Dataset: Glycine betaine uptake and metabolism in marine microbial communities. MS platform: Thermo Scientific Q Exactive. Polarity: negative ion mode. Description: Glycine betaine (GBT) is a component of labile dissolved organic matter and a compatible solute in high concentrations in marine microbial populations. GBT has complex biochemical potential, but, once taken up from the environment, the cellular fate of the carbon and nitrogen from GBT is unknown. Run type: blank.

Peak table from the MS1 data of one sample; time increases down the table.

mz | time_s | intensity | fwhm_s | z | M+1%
115.039 | 532 | 9.2e4 | 37 | - | -
246.057 | 533 | 3.1e5 | 68 | - | -
182.856 | 536 | 7.1e4 | 26 | - | -
60.870 | 537 | 4.6e5 | 14 | - | -
162.842 | 537 | 3.5e5 | 6 | - | -
131.035 | 537 | 3.4e5 | 6 | - | -
136.051 | 537 | 3.3e5 | 4 | - | -
133.051 | 537 | 3.1e5 | 5 | - | -
134.035 | 537 | 2.7e5 | 4 | - | -
110.035 | 537 | 2.4e5 | 5 | - | -
164.839 | 537 | 2.3e5 | 7 | - | -
61.027 | 537 | 1.8e5 | 8 | - | -
61.005 | 537 | 1.7e5 | 16 | - | -
65.997 | 537 | 1.6e5 | 8 | - | -
227.968 | 537 | 1.4e5 | 16 | - | -
96.008 | 537 | 1.3e5 | 12 | - | -
108.936 | 537 | 8.6e4 | 17 | - | -
149.046 | 537 | 7.2e4 | 10 | - | -
95.979 | 538 | 7.3e4 | 19 | - | -
193.050 | 539 | 5.7e4 | 21 | - | -
179.860 | 540 | 6.7e4 | 6 | - | -
60.967 | 541 | 4.7e5 | 10 | - | -
60.870 | 541 | 4.1e5 | 4 | - | -
61.001 | 542 | 6.6e5 | 20 | - | -
61.017 | 542 | 2.2e5 | 16 | - | -
196.064 | 542 | 9.8e4 | 35 | - | -
74.961 | 542 | 5.6e4 | 6 | - | -
152.002 | 543 | 1.8e5 | 25 | - | -
99.969 | 543 | 6.3e4 | 7 | - | -
60.870 | 545 | 3.4e5 | 13 | - | -
61.002 | 545 | 2.1e5 | 8 | - | -
63.999 | 546 | 7.7e4 | 7 | - | -
60.973 | 546 | 6.9e4 | 18 | - | -
100.039 | 546 | 6.2e4 | 12 | - | -
286.880 | 547 | 8.7e4 | 42 | - | -
311.169 | 547 | 6.1e4 | 14 | - | -
248.053 | 549 | 1.3e5 | 48 | - | -
61.010 | 549 | 7.6e4 | 7 | - | -
173.082 | 550 | 1.3e5 | 19 | - | -
138.859 | 551 | 5.3e4 | 7 | - | -
